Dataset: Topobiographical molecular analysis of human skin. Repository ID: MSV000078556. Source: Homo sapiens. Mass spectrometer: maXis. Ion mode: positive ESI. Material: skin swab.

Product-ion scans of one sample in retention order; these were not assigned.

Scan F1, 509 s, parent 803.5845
  177.084 / 9
  195.132 / 9
  233.174 / 9
  246.147 / 9
  251.122 / 10
  251.185 / 9
  282.951 / 9
  301.135 / 15
  302.145 / 9
  337.109 / 20
  413.266 / 100
  414.267 / 18
  489.343 / 12
  553.392 / 9

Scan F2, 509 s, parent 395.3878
  105.070 / 39
  109.100 / 32
  117.068 / 45
  133.100 / 100
  139.150 / 38
  145.100 / 92
  147.116 / 43
  159.117 / 87
  165.163 / 31
  199.149 / 38
  213.166 / 38
  241.194 / 43
  247.241 / 31
  393.307 / 37

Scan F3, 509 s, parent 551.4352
  115.112 / 21
  173.152 / 61
  214.154 / 18
  272.196 / 23
  539.911 / 66
  540.413 / 83
  540.913 / 59
  542.392 / 60
  542.897 / 36
  543.392 / 15
  548.426 / 100
  548.926 / 82
  549.428 / 68
  549.934 / 19

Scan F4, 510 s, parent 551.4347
  115.111 / 31
  173.153 / 62
  231.196 / 20
  243.178 / 22
  298.741 / 19
  301.217 / 28
  539.913 / 68
  540.416 / 77
  540.917 / 40
  542.391 / 70
  542.890 / 38
  548.426 / 78
  548.927 / 100
  549.429 / 45

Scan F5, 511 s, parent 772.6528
  119.985 / 57
  131.071 / 63
  133.085 / 100
  227.203 / 87
  230.151 / 52
  283.081 / 61
  293.195 / 52
  337.112 / 67
  365.132 / 61
  475.257 / 52
  755.595 / 65
  756.586 / 63
  770.536 / 67
  770.605 / 72

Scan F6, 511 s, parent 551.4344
  115.112 / 24
  173.153 / 97
  231.195 / 37
  243.176 / 20
  269.719 / 19
  539.914 / 83
  540.413 / 95
  540.916 / 57
  542.390 / 65
  542.891 / 40
  548.426 / 94
  548.927 / 100
  549.427 / 54
  549.929 / 19

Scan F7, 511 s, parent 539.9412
  115.112 / 80
  117.090 / 25
  173.154 / 100
  175.131 / 32
  231.195 / 53
  233.175 / 21
  243.175 / 42
  261.212 / 22
  269.720 / 49
  272.196 / 38
  289.239 / 23
  298.741 / 52
  405.314 / 34
  538.424 / 21

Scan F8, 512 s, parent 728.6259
  125.095 / 52
  133.087 / 49
  145.093 / 32
  177.112 / 51
  265.166 / 31
  309.205 / 31
  313.270 / 44
  337.107 / 62
  338.102 / 42
  365.133 / 44
  367.131 / 32
  453.241 / 83
  711.567 / 100
  712.562 / 40

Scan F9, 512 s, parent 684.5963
  133.087 / 20
  221.141 / 20
  253.285 / 22
  265.163 / 30
  289.237 / 15
  341.343 / 18
  365.126 / 27
  367.140 / 37
  385.368 / 18
  415.258 / 23
  508.370 / 16
  666.632 / 15
  667.535 / 100
  668.533 / 59

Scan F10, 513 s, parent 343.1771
  105.034 / 38
  106.037 / 10
  107.966 / 6
  129.055 / 5
  133.091 / 6
  149.062 / 6
  163.075 / 100
  163.128 / 7
  164.079 / 15
  177.169 / 7
  265.160 / 6
  340.388 / 5
  341.268 / 6
  341.404 / 5

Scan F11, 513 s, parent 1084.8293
  173.156 / 32
  235.182 / 33
  334.220 / 37
  349.270 / 37
  514.986 / 40
  521.208 / 33
  550.453 / 33
  659.436 / 38
  770.245 / 35
  809.558 / 38
  1079.825 / 46
  1080.823 / 100
  1081.801 / 67
  1082.813 / 40

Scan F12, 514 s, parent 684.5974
  133.087 / 68
  175.130 / 39
  337.104 / 34
  338.110 / 45
  342.343 / 41
  365.132 / 60
  366.141 / 47
  401.213 / 43
  407.366 / 45
  415.248 / 66
  667.468 / 41
  667.539 / 100
  668.532 / 51
  681.564 / 55

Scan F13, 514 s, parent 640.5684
  117.071 / 15
  155.178 / 16
  161.100 / 16
  221.137 / 28
  246.174 / 16
  265.164 / 17
  297.317 / 15
  302.235 / 22
  325.197 / 21
  341.341 / 26
  429.348 / 18
  549.428 / 16
  623.507 / 100
  624.504 / 80

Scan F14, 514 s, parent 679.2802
  283.260 / 4
  337.105 / 52
  338.107 / 11
  365.136 / 100
  366.139 / 21

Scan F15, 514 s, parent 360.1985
  105.033 / 25
  163.076 / 100
  164.079 / 11

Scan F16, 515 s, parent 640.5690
  117.093 / 15
  129.098 / 8
  133.087 / 9
  177.114 / 17
  265.165 / 11
  309.186 / 12
  313.266 / 11
  341.341 / 18
  365.136 / 10
  371.222 / 13
  395.368 / 9
  623.513 / 100
  624.513 / 25
  625.518 / 16

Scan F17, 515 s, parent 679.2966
  91.058 / 4
  163.067 / 4
  251.052 / 4
  283.260 / 5
  333.784 / 4
  337.106 / 63
  338.106 / 14
  365.135 / 100
  366.141 / 40
  367.138 / 14
  641.501 / 4

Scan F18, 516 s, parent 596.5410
  133.087 / 35
  177.113 / 18
  183.216 / 8
  221.137 / 17
  297.318 / 7
  298.312 / 8
  327.172 / 7
  327.203 / 21
  329.211 / 6
  341.338 / 13
  385.365 / 17
  579.483 / 100
  580.485 / 45
  581.495 / 13

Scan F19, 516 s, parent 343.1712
  88.076 / 7
  105.034 / 52
  106.036 / 16
  129.983 / 7
  139.072 / 7
  142.082 / 7
  149.052 / 9
  160.118 / 9
  163.076 / 100
  164.079 / 29
  165.087 / 7
  211.159 / 8
  261.103 / 7
  341.275 / 7

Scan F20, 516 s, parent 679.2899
  175.097 / 4
  283.262 / 9
  337.105 / 46
  338.107 / 16
  365.135 / 100
  366.138 / 34
  367.143 / 5
  676.606 / 5
  677.481 / 7

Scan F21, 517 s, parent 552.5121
  117.092 / 5
  133.086 / 9
  173.155 / 7
  177.112 / 15
  185.136 / 8
  214.163 / 6
  221.139 / 8
  283.176 / 23
  341.339 / 6
  385.368 / 8
  535.457 / 100
  536.460 / 26
  537.463 / 10
  538.449 / 6

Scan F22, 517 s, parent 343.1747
  105.034 / 51
  106.039 / 6
  123.079 / 6
  149.130 / 7
  163.075 / 100
  164.080 / 30
  191.932 / 6
  240.225 / 8
  258.091 / 6
  287.194 / 6
  293.186 / 7
  301.146 / 6
  340.397 / 6
  341.264 / 8

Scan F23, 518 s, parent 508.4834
  133.085 / 12
  141.162 / 4
  153.166 / 6
  169.194 / 4
  177.109 / 8
  197.226 / 7
  221.139 / 4
  239.152 / 18
  240.149 / 5
  341.339 / 11
  385.368 / 6
  491.431 / 100
  492.435 / 35
  493.539 / 4

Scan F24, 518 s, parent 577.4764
  173.154 / 54
  227.204 / 20
  228.199 / 20
  272.196 / 19
  327.754 / 26
  430.366 / 21
  557.318 / 20
  568.934 / 100
  569.434 / 64
  569.932 / 29
  570.932 / 35
  571.417 / 30
  571.921 / 21
  575.423 / 27

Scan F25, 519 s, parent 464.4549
  133.086 / 13
  186.938 / 6
  195.123 / 36
  197.232 / 5
  253.287 / 13
  256.277 / 5
  341.338 / 7
  385.387 / 5
  431.836 / 5
  447.405 / 100
  448.407 / 37
  449.408 / 15
  450.410 / 6
  462.342 / 6

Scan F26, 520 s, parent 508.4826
  118.091 / 9
  133.084 / 10
  147.115 / 8
  177.110 / 14
  221.132 / 10
  239.149 / 18
  275.717 / 10
  301.150 / 9
  341.347 / 15
  380.756 / 9
  426.067 / 9
  449.776 / 8
  491.431 / 100
  492.435 / 30

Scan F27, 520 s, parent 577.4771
  117.089 / 43
  173.153 / 54
  175.134 / 26
  231.197 / 35
  233.174 / 29
  243.175 / 24
  270.222 / 20
  272.197 / 22
  301.221 / 23
  337.112 / 30
  568.935 / 100
  569.432 / 80
  569.935 / 37
  571.410 / 37

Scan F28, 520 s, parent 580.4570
  115.112 / 12
  117.089 / 30
  173.153 / 39
  214.154 / 19
  269.719 / 15
  568.932 / 54
  569.431 / 47
  569.935 / 43
  571.414 / 37
  571.913 / 22
  577.450 / 93
  577.948 / 100
  578.451 / 42
  578.948 / 27

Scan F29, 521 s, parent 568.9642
  115.111 / 37
  117.091 / 41
  173.153 / 100
  214.156 / 28
  231.197 / 33
  233.174 / 51
  241.201 / 26
  251.183 / 24
  270.220 / 24
  298.739 / 28
  327.766 / 24
  330.238 / 32
  347.278 / 26
  359.253 / 22

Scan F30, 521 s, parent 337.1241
  123.937 / 81
  148.890 / 73
  161.093 / 77
  163.906 / 73
  168.184 / 92
  177.092 / 100
  199.166 / 88
  215.069 / 73
  222.192 / 85
  239.055 / 73
  274.125 / 88
  319.291 / 73

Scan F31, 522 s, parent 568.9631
  115.112 / 51
  117.089 / 47
  173.153 / 100
  174.155 / 24
  231.194 / 60
  233.173 / 34
  241.198 / 32
  269.719 / 58
  289.239 / 23
  298.738 / 73
  299.242 / 20
  301.210 / 32
  327.758 / 34
  328.259 / 20

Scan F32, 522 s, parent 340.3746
  105.032 / 33
  163.074 / 100
  164.084 / 23
  301.066 / 15
  327.216 / 14
  338.108 / 89

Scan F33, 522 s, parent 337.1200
  139.988 / 55
  178.088 / 68
  313.217 / 48
  328.058 / 58
  335.182 / 100

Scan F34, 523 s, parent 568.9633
  115.112 / 24
  117.092 / 29
  173.154 / 100
  175.133 / 17
  214.154 / 24
  231.196 / 70
  233.176 / 18
  243.175 / 13
  269.720 / 40
  270.220 / 14
  289.237 / 16
  298.741 / 19
  301.215 / 15
  330.238 / 12

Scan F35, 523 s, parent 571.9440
  115.111 / 23
  117.090 / 22
  173.154 / 100
  175.133 / 20
  214.154 / 28
  231.193 / 29
  234.182 / 21
  269.718 / 30
  272.198 / 25
  298.740 / 23
  347.272 / 22
  568.928 / 58
  569.435 / 41
  569.938 / 32

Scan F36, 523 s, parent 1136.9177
  115.109 / 100
  117.092 / 78
  160.969 / 83
  173.156 / 74
  189.091 / 100
  191.175 / 96
  217.173 / 83
  229.193 / 96
  231.193 / 87
  337.101 / 91
  639.232 / 87
  662.447 / 96
  929.674 / 91
  1120.823 / 70

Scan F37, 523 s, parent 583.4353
  115.111 / 6
  173.154 / 5
  214.156 / 9
  231.197 / 6
  243.180 / 7
  272.198 / 7
  272.697 / 6
  571.411 / 10
  571.916 / 12
  572.414 / 13
  579.925 / 66
  580.428 / 100
  580.928 / 45
  581.430 / 25

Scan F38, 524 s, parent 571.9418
  115.112 / 48
  117.090 / 18
  173.153 / 99
  175.132 / 19
  214.155 / 33
  231.196 / 36
  241.196 / 16
  269.720 / 30
  289.243 / 17
  299.245 / 31
  330.745 / 22
  568.935 / 50
  569.437 / 100
  569.937 / 49

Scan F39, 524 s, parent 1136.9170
  111.041 / 77
  117.090 / 70
  173.156 / 63
  174.149 / 100
  175.139 / 73
  231.194 / 93
  300.144 / 77
  406.728 / 77
  541.664 / 67
  675.535 / 70
  1086.513 / 80
  1119.889 / 50
  1131.847 / 60

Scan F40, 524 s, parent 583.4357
  173.153 / 12
  214.155 / 7
  231.195 / 5
  243.175 / 7
  272.197 / 10
  301.217 / 6
  311.216 / 7
  571.412 / 13
  571.908 / 21
  572.417 / 8
  579.925 / 60
  580.427 / 100
  580.928 / 64
  581.428 / 23

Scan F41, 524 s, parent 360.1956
  105.033 / 34
  163.076 / 100
  164.079 / 13

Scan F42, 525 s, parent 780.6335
  115.111 / 33
  117.091 / 17
  173.152 / 23
  231.196 / 15
  233.180 / 19
  284.268 / 15
  337.105 / 19
  365.137 / 100
  366.137 / 32
  772.074 / 15
  773.078 / 15
  778.075 / 13
  778.239 / 15
  778.678 / 23

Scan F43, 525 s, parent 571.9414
  115.111 / 34
  173.154 / 100
  175.132 / 27
  214.154 / 29
  231.195 / 45
  243.171 / 42
  269.718 / 22
  272.200 / 26
  298.741 / 19
  347.286 / 19
  369.268 / 22
  568.929 / 38
  569.437 / 48
  569.942 / 53

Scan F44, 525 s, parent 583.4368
  115.114 / 9
  173.153 / 21
  174.156 / 7
  243.176 / 18
  272.193 / 8
  301.716 / 8
  371.248 / 7
  571.410 / 13
  571.912 / 27
  572.413 / 20
  579.925 / 71
  580.428 / 100
  580.926 / 69
  581.426 / 29

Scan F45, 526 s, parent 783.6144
  115.111 / 9
  117.092 / 20
  131.112 / 6
  173.151 / 10
  175.129 / 13
  365.135 / 49
  366.141 / 18
  395.796 / 6
  780.592 / 70
  781.094 / 100
  781.246 / 7
  781.592 / 48
  781.864 / 6
  782.091 / 34

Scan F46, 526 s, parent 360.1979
  105.034 / 35
  163.076 / 100
  164.077 / 12

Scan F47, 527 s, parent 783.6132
  101.097 / 11
  115.114 / 7
  117.093 / 14
  173.154 / 23
  174.157 / 8
  233.175 / 10
  365.136 / 100
  366.141 / 18
  387.278 / 6
  445.308 / 9
  780.594 / 84
  781.094 / 88
  781.598 / 54
  782.100 / 27

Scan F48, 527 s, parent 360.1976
  105.034 / 36
  163.076 / 100
  164.079 / 16

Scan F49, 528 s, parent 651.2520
  129.087 / 7
  145.103 / 10
  152.112 / 6
  177.132 / 7
  206.134 / 7
  215.168 / 9
  234.223 / 7
  249.204 / 7
  337.104 / 100
  338.107 / 20
  413.359 / 7
  648.453 / 8
  648.972 / 11
  649.466 / 21

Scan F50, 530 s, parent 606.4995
  115.113 / 23
  173.154 / 24
  175.133 / 15
  233.180 / 20
  243.171 / 18
  366.136 / 17
  395.305 / 15
  443.302 / 15
  597.957 / 100
  598.456 / 60
  598.979 / 16
  600.437 / 22
  600.931 / 25
  603.450 / 24

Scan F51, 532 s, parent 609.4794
  173.153 / 18
  231.195 / 23
  233.175 / 16
  423.359 / 79
  424.368 / 15
  597.956 / 30
  598.456 / 42
  598.964 / 28
  600.432 / 23
  601.436 / 16
  606.468 / 82
  606.970 / 100
  607.466 / 65
  607.970 / 14

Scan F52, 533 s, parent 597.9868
  115.112 / 28
  117.092 / 28
  141.113 / 37
  173.153 / 100
  175.133 / 20
  231.194 / 48
  233.175 / 24
  243.175 / 22
  269.722 / 58
  272.195 / 30
  272.699 / 24
  298.742 / 22
  330.238 / 28
  356.777 / 24

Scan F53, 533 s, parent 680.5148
  327.077 / 34
  337.104 / 65
  338.108 / 19
  365.136 / 100
  366.138 / 27
  383.141 / 43
  384.143 / 10
  439.204 / 45
  440.204 / 16
  495.265 / 12
  608.402 / 13
  663.456 / 74
  664.455 / 44
  665.461 / 9

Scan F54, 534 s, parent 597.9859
  115.111 / 71
  117.091 / 34
  173.155 / 100
  214.155 / 32
  231.195 / 49
  233.174 / 75
  241.197 / 42
  269.720 / 63
  270.218 / 39
  272.197 / 27
  289.236 / 29
  298.742 / 74
  301.220 / 24
  327.761 / 32

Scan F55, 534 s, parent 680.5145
  327.078 / 34
  337.106 / 45
  338.108 / 12
  365.135 / 100
  366.140 / 22
  383.142 / 38
  384.144 / 14
  439.201 / 33
  440.207 / 12
  495.266 / 18
  607.390 / 25
  663.454 / 87
  664.456 / 60
  665.462 / 19

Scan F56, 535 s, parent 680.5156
  251.044 / 14
  327.077 / 39
  337.104 / 49
  365.136 / 75
  366.141 / 24
  383.140 / 36
  384.143 / 16
  439.202 / 39
  440.206 / 21
  495.266 / 20
  607.391 / 10
  663.453 / 100
  664.455 / 33
  665.464 / 14

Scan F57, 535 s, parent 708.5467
  327.074 / 17
  328.090 / 7
  365.137 / 100
  366.138 / 32
  367.142 / 6
  383.140 / 22
  384.152 / 8
  439.207 / 20
  495.265 / 10
  663.455 / 27
  664.458 / 13
  705.496 / 5

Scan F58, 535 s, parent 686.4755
  107.967 / 56
  143.103 / 48
  173.151 / 100
  233.172 / 56
  300.302 / 50
  308.111 / 62
  309.280 / 54
  384.149 / 50
  386.142 / 77
  404.198 / 50
  571.488 / 54
  665.454 / 96
  666.506 / 71
  684.816 / 50

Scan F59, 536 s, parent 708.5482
  327.080 / 6
  365.136 / 100
  366.140 / 26
  367.145 / 5
  383.142 / 13
  384.143 / 6
  439.202 / 19
  440.210 / 9
  495.266 / 9
  663.453 / 22
  664.466 / 15
  665.453 / 6

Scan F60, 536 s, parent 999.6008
  211.784 / 4
  337.106 / 100
  338.109 / 18
  669.281 / 5
  685.431 / 24
  686.432 / 7

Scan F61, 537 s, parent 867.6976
  115.113 / 62
  117.092 / 98
  159.141 / 38
  173.151 / 100
  231.193 / 73
  233.175 / 44
  252.188 / 38
  347.283 / 39
  365.141 / 41
  388.285 / 41
  429.280 / 39
  582.880 / 39
  786.537 / 41
  861.611 / 38

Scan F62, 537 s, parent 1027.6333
  244.101 / 4
  365.136 / 100
  366.140 / 16
  685.436 / 10
  686.440 / 7

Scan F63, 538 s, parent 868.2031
  115.111 / 64
  173.153 / 100
  174.157 / 34
  175.158 / 27
  231.191 / 39
  233.089 / 30
  233.174 / 34
  234.189 / 32
  255.234 / 35
  385.793 / 30
  599.500 / 31
  602.439 / 30
  786.054 / 39
  866.698 / 52

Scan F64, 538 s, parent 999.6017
  95.088 / 4
  137.137 / 4
  337.105 / 100
  338.110 / 19
  496.263 / 5
  685.436 / 25
  686.430 / 10
  994.724 / 4
  996.825 / 5

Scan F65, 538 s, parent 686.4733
  117.091 / 54
  157.119 / 67
  185.118 / 40
  233.185 / 71
  264.178 / 65
  273.176 / 44
  319.736 / 67
  324.302 / 38
  328.092 / 42
  331.238 / 58
  665.461 / 100
  666.465 / 56
  677.003 / 47
  684.500 / 42

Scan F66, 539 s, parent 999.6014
  337.104 / 100
  338.109 / 17
  339.108 / 8
  685.436 / 12
  686.434 / 7
  688.451 / 4

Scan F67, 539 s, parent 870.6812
  117.092 / 10
  173.156 / 15
  210.138 / 7
  231.196 / 14
  291.211 / 7
  299.245 / 7
  337.105 / 8
  354.854 / 7
  365.135 / 8
  867.654 / 88
  868.157 / 100
  868.660 / 67
  868.876 / 9
  869.158 / 18

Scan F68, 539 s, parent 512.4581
  83.920 / 11
  99.047 / 10
  105.067 / 12
  107.088 / 9
  115.081 / 13
  133.102 / 15
  157.120 / 9
  175.111 / 33
  193.122 / 46
  195.139 / 9
  211.133 / 100
  212.143 / 9
  344.929 / 12
  361.310 / 10

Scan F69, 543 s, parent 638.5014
  115.112 / 10
  173.153 / 12
  231.194 / 10
  269.715 / 12
  289.235 / 9
  626.969 / 22
  627.475 / 21
  629.435 / 13
  629.952 / 10
  635.488 / 100
  635.995 / 84
  636.490 / 60
  636.567 / 12
  636.994 / 21

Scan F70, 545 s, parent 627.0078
  115.111 / 34
  173.153 / 100
  174.157 / 28
  175.134 / 30
  231.195 / 47
  233.175 / 53
  243.175 / 27
  269.718 / 64
  270.215 / 26
  272.189 / 34
  298.738 / 27
  347.284 / 56
  405.321 / 40
  624.784 / 39

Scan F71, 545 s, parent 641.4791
  115.111 / 7
  173.152 / 8
  214.156 / 5
  243.174 / 4
  272.199 / 4
  301.216 / 7
  629.447 / 9
  629.952 / 5
  630.960 / 4
  637.965 / 72
  638.469 / 100
  638.968 / 56
  639.471 / 16
  639.974 / 7

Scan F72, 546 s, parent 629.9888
  115.113 / 41
  117.091 / 25
  173.154 / 100
  214.153 / 22
  231.197 / 34
  233.180 / 22
  243.181 / 37
  272.192 / 32
  283.262 / 37
  301.223 / 22
  327.758 / 27
  626.977 / 82
  627.480 / 85
  627.978 / 68

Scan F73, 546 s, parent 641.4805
  115.110 / 4
  173.153 / 11
  214.158 / 9
  301.218 / 4
  429.281 / 5
  629.452 / 5
  629.951 / 8
  637.968 / 85
  638.471 / 100
  638.972 / 58
  639.473 / 21
  639.974 / 6

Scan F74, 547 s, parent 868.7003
  115.110 / 50
  117.091 / 56
  145.122 / 33
  173.152 / 100
  174.161 / 49
  176.141 / 57
  231.195 / 46
  233.175 / 63
  234.180 / 64
  283.262 / 39
  298.747 / 33
  366.145 / 31
  735.551 / 32
  865.256 / 32

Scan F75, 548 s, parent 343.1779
  105.033 / 50
  106.035 / 10
  131.069 / 5
  134.867 / 5
  163.076 / 100
  164.079 / 15
  169.124 / 8
  275.126 / 6
  291.153 / 6
  309.166 / 6
  321.085 / 5
  340.398 / 5
  341.265 / 8

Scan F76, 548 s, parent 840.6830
  133.086 / 5
  173.161 / 5
  186.894 / 5
  199.173 / 9
  227.201 / 100
  228.203 / 27
  241.197 / 5
  295.180 / 5
  459.330 / 6
  641.459 / 6
  683.428 / 5
  837.659 / 9
  838.655 / 5
  838.736 / 5

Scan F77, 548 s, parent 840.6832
  199.170 / 11
  226.959 / 11
  227.201 / 100
  228.203 / 23
  243.175 / 8
  255.233 / 24
  323.891 / 8
  487.344 / 8
  589.485 / 8
  640.448 / 15
  793.819 / 8
  823.613 / 9
  837.113 / 10
  837.623 / 11

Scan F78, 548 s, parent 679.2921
  283.263 / 11
  337.104 / 49
  338.108 / 14
  365.136 / 100
  366.138 / 22
  367.141 / 8
  640.943 / 5
  676.544 / 4
  676.589 / 6
  677.600 / 5

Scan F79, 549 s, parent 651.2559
  107.087 / 7
  120.089 / 6
  139.109 / 6
  151.103 / 8
  173.152 / 10
  193.129 / 7
  208.924 / 8
  337.104 / 100
  338.106 / 50
  339.127 / 9
  648.429 / 36
  648.938 / 15
  649.422 / 10
  649.488 / 8

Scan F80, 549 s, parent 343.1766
  105.034 / 25
  163.076 / 100
  164.080 / 12
  229.166 / 4
  340.371 / 5
  341.269 / 4

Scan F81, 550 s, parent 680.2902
  231.198 / 4
  283.284 / 6
  337.106 / 54
  338.108 / 19
  365.136 / 100
  366.142 / 26
  367.144 / 7
  383.141 / 7
  439.205 / 6
  440.200 / 5
  477.376 / 4
  663.459 / 7
  664.452 / 4

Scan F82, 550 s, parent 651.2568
  142.118 / 5
  165.090 / 5
  195.121 / 5
  199.144 / 6
  337.105 / 100
  338.107 / 29
  491.373 / 8
  619.383 / 5
  647.833 / 6
  648.434 / 14
  648.948 / 6
  649.439 / 11
  649.489 / 9
  649.540 / 9

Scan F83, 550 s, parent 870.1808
  115.110 / 14
  117.092 / 16
  173.154 / 16
  223.133 / 13
  231.194 / 22
  233.171 / 12
  234.190 / 8
  243.183 / 12
  714.534 / 8
  866.462 / 8
  866.723 / 11
  867.660 / 100
  868.161 / 96
  868.657 / 38

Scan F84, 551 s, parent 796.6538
  227.201 / 100
  228.204 / 12
  255.228 / 6
  291.216 / 7
  337.099 / 10
  365.138 / 6
  411.183 / 7
  530.995 / 6
  561.372 / 6
  694.477 / 7
  700.563 / 14
  793.545 / 6
  794.538 / 8
  794.604 / 9

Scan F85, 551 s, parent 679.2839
  283.263 / 9
  337.104 / 59
  338.108 / 20
  365.137 / 100
  366.140 / 21
  367.144 / 5
  383.136 / 5
  663.447 / 4
  664.450 / 5
  676.602 / 8
  677.464 / 5

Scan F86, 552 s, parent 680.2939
  241.210 / 4
  283.267 / 6
  337.104 / 35
  338.110 / 15
  339.115 / 4
  365.136 / 100
  366.139 / 22
  367.144 / 5
  663.458 / 5
  677.617 / 4
  678.529 / 5
  678.614 / 6

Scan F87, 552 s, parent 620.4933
  115.111 / 96
  173.151 / 96
  214.149 / 54
  233.176 / 69
  356.789 / 52
  365.133 / 58
  492.113 / 63
  495.310 / 54
  617.426 / 54
  617.469 / 69
  617.799 / 79
  618.139 / 81
  618.452 / 100
  618.922 / 56

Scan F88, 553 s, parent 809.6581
  115.078 / 22
  115.113 / 47
  173.154 / 82
  227.201 / 54
  228.210 / 21
  231.192 / 26
  233.180 / 38
  255.235 / 25
  283.263 / 100
  284.267 / 25
  337.101 / 32
  365.133 / 34
  366.138 / 22
  807.536 / 43

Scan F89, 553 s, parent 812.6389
  173.154 / 19
  227.199 / 25
  231.193 / 27
  283.261 / 36
  284.264 / 21
  365.136 / 31
  366.137 / 19
  647.493 / 15
  809.052 / 16
  809.618 / 88
  810.116 / 100
  810.233 / 16
  810.620 / 59
  811.113 / 36

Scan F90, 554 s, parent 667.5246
  173.152 / 15
  255.212 / 9
  283.257 / 11
  365.131 / 24
  656.007 / 11
  656.508 / 11
  657.023 / 11
  663.560 / 11
  664.510 / 100
  665.009 / 53
  665.410 / 8
  665.511 / 46
  665.570 / 15
  666.006 / 32

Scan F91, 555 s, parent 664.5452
  117.092 / 72
  173.155 / 93
  233.176 / 44
  298.748 / 43
  311.293 / 36
  365.138 / 100
  495.264 / 41
  656.004 / 87
  657.002 / 53
  658.480 / 41
  661.553 / 53
  662.185 / 81
  662.514 / 48
  662.562 / 45
